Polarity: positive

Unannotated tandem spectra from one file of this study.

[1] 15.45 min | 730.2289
tall	730.240
short	163.058 / 547.252 / 672.421 / 713.308

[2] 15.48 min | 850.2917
tall	184.073
medium	850.281
short	125.000

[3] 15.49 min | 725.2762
tall	59.060 / 194.069 / 524.075 / 546.168

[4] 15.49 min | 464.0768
tall	146.982 / 206.049 / 252.072 / 341.021 / 343.016
medium	126.050 / 184.071 / 244.127 / 342.024

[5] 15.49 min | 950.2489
tall	284.029
medium	224.963 / 896.193
short	184.071 / 565.287 / 843.990 / 890.269 / 914.226 / 932.221

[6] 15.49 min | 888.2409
tall	222.027
medium	206.053
short	146.989 / 162.952 / 184.079 / 645.061 / 702.563 / 763.020 / 834.164 / 870.242 / 884.285

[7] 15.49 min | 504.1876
tall	145.050 / 163.058 / 310.186
medium	72.079 / 87.040 / 127.032 / 145.041 / 195.114 / 298.143 / 467.852

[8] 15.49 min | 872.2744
tall	206.055 / 872.272
short	146.982

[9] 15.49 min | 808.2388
tall	142.023
medium	184.067 / 304.074 / 389.092 / 777.448 / 790.235

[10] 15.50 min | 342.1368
tall	69.032 / 81.031 / 85.025 / 104.104 / 127.005 / 139.109 / 213.065 / 223.071 / 264.933 / 324.005

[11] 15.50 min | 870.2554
tall	206.055 / 870.264
short	663.352 / 778.145

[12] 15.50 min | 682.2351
tall	161.044 / 163.058 / 184.073 / 196.083 / 305.083 / 325.120
medium	133.042 / 145.048 / 147.062 / 178.071 / 179.055 / 259.082 / 271.078 / 287.079 / 289.127 / 392.283 / 479.176 / 546.797 / 670.909

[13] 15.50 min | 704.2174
tall	704.219
medium	505.290 / 622.322 / 701.995

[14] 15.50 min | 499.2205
tall	173.142 / 217.132 / 499.226
medium	70.063 / 156.112 / 206.053 / 257.158
short	112.079 / 117.077 / 152.092 / 180.098 / 221.137 / 257.149 / 445.234

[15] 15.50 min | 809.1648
tall	689.214 / 809.161
short	142.023

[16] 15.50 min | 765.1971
tall	163.060 / 325.107 / 585.128
medium	127.036 / 261.021 / 307.095 / 450.747 / 580.012 / 659.042 / 689.188 / 689.221 / 756.348

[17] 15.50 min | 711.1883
tall	206.049 / 429.086 / 591.122
medium	145.050 / 163.058 / 184.073 / 367.145 / 387.072 / 505.931 / 549.129 / 696.202

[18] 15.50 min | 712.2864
tall	163.058 / 325.110 / 592.142 / 705.180 / 712.287
medium	145.048 / 145.060 / 184.069 / 253.073 / 289.077 / 307.098 / 335.156 / 425.311 / 591.139 / 705.139 / 709.411

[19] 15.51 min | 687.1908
tall	687.189
medium	163.060 / 165.060 / 325.113 / 328.110 / 430.082 / 432.065
short	104.105 / 145.043 / 204.085 / 222.021 / 295.097 / 395.229 / 670.280 / 685.014

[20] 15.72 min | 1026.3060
tall	981.261 / 981.283 / 1026.296

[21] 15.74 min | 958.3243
tall	148.060 / 184.073 / 310.109 / 325.107 / 472.161 / 487.168 / 796.288 / 895.256 / 898.281
medium	124.997 / 201.096 / 307.098 / 627.297 / 634.185 / 689.184 / 847.800 / 880.827

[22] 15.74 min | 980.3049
tall	980.296
short	86.097 / 144.051 / 281.048 / 367.159 / 429.075 / 486.252 / 503.102 / 838.271 / 845.838 / 848.880 / 863.796 / 914.931 / 917.576 / 922.835 / 931.228 / 971.912 / 977.211 / 978.645

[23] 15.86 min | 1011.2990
tall	1011.301
short	1008.065

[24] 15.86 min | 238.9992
tall	43.018 / 43.058 / 53.037 / 78.982 / 78.983 / 93.068 / 98.970 / 107.059 / 118.087 / 123.080 / 133.101 / 137.097 / 148.040 / 158.094 / 206.075 / 211.120

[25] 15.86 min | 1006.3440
tall	305.086 / 323.095 / 325.115 / 485.148 / 487.168
medium	161.046 / 163.060 / 467.136 / 503.180 / 647.198 / 649.226 / 665.214 / 809.245
short	289.098 / 341.096 / 353.110 / 451.144 / 467.115 / 515.163 / 629.186 / 629.211 / 809.280

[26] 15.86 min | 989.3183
tall	325.104 / 487.168
medium	145.048 / 305.075 / 323.087 / 485.142 / 647.208
short	171.141 / 287.079

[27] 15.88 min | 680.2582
tall	176.094 / 680.251
medium	338.142 / 518.202

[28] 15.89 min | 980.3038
tall	980.308
short	185.077 / 977.179

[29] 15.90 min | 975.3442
tall	310.114 / 325.107 / 472.158 / 487.165 / 634.210 / 649.223
medium	148.061 / 649.198 / 796.249 / 796.272 / 811.289 / 958.277 / 958.320
short	91.062 / 191.081 / 223.023 / 275.086 / 289.101 / 649.173 / 796.197 / 811.241 / 915.236

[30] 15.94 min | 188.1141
tall	56.049 / 58.066 / 84.043 / 117.099 / 183.151
medium	41.039 / 55.053 / 60.082 / 67.054 / 72.078 / 78.063 / 79.053 / 81.070 / 82.067 / 84.078 / 85.051 / 93.068 / 96.045 / 97.064 / 100.076 / 106.065 / 124.075

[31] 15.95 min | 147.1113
tall	41.034 / 56.043 / 56.050 / 64.923 / 64.927 / 70.062 / 73.999 / 84.041 / 86.061 / 101.018 / 130.084

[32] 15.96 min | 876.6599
tall	126.056 / 138.052 / 204.084
medium	75.042 / 86.097 / 102.051 / 102.055 / 120.070 / 126.050 / 145.043 / 168.066 / 175.114 / 189.085 / 207.091 / 240.135 / 309.148 / 436.166 / 442.157 / 778.855 / 854.407 / 855.018 / 873.874

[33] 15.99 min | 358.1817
tall	184.073
medium	175.120
short	86.094 / 341.101

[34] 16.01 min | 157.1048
tall	70.064 / 83.061 / 84.063 / 94.048 / 110.070 / 111.074
medium	42.036 / 56.049 / 57.055 / 81.042 / 82.048 / 93.042 / 96.064 / 110.067 / 138.949
short	91.059 / 103.049

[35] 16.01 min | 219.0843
tall	65.042 / 70.065 / 81.069 / 109.064 / 119.083 / 130.101 / 136.924 / 160.107 / 200.907

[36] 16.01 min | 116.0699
tall	70.067
medium	43.054
short	57.934

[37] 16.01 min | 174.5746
tall	70.065
medium	60.055
short	71.048 / 72.080 / 116.070 / 130.096

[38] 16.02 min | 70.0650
tall	52.873 / 55.040 / 70.067

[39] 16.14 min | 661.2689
tall	173.136 / 217.128 / 661.269
medium	112.088 / 617.287
short	70.063 / 112.082 / 114.091 / 643.254

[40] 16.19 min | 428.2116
tall	136.061 / 428.209
medium	104.107
short	348.069

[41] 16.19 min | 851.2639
tall	851.252
medium	851.190
short	851.473

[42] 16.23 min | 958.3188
tall	145.048 / 148.052 / 289.101 / 310.107 / 325.115 / 472.131 / 472.164 / 487.162 / 591.323 / 634.231 / 787.293 / 796.229 / 947.940 / 953.498

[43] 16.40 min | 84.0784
tall	41.040 / 42.034
medium	43.037 / 56.051
short	41.037

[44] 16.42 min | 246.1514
tall	43.018 / 46.064 / 55.057 / 59.059 / 61.009 / 70.063 / 81.072 / 95.086 / 97.074 / 100.072 / 101.020 / 107.088 / 109.067 / 112.076 / 113.057 / 115.082 / 121.096 / 123.043 / 129.038 / 129.051 / 136.062 / 145.092

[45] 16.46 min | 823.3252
tall	823.327
medium	217.128 / 779.299
short	109.076 / 145.051 / 173.134 / 668.263 / 774.623

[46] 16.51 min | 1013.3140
tall	1013.309
short	1010.088

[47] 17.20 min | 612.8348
tall	70.062 / 72.077 / 72.080 / 84.046 / 85.049 / 101.074 / 102.055 / 104.055 / 120.083 / 129.104 / 136.055 / 149.072 / 157.049 / 215.137 / 222.076 / 239.153 / 243.054 / 251.148 / 355.080 / 357.052 / 475.213 / 602.352

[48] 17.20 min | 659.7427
tall	70.066 / 72.080 / 84.043 / 86.096 / 102.053 / 104.052 / 260.107
medium	72.077 / 84.083 / 187.138 / 242.141 / 316.189 / 373.200 / 442.791 / 515.983 / 521.766 / 546.507 / 564.008 / 593.349 / 603.013 / 630.335 / 654.065

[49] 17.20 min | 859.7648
tall	859.767
medium	260.115
short	821.407

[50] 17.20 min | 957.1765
tall	954.287

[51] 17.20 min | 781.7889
tall	55.062 / 70.062 / 84.050 / 152.961 / 429.289 / 520.240 / 627.247 / 643.302 / 661.350 / 678.943 / 693.450 / 700.048 / 703.712 / 712.304 / 726.439 / 729.156 / 758.559 / 774.508 / 780.066

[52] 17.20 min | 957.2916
tall	957.301
short	954.287

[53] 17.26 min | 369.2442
tall	59.059 / 369.240
medium	79.985 / 215.122 / 283.190 / 311.125

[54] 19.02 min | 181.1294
tall	43.022 / 46.034 / 55.050 / 69.069 / 79.051 / 93.055 / 97.077 / 98.974 / 105.071 / 123.077 / 124.072 / 133.093 / 137.079 / 148.102 / 163.048 / 165.060

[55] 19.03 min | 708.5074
tall	607.374 / 607.405 / 663.439
medium	551.340 / 672.749
short	379.121 / 462.799 / 495.248 / 532.933 / 551.307 / 594.807 / 607.336 / 615.796 / 628.672 / 640.599 / 654.724 / 665.348 / 690.677

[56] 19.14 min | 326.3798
tall	98.982 / 326.384
medium	46.066 / 59.046 / 186.228
short	43.057 / 71.052 / 72.076 / 89.060 / 184.203
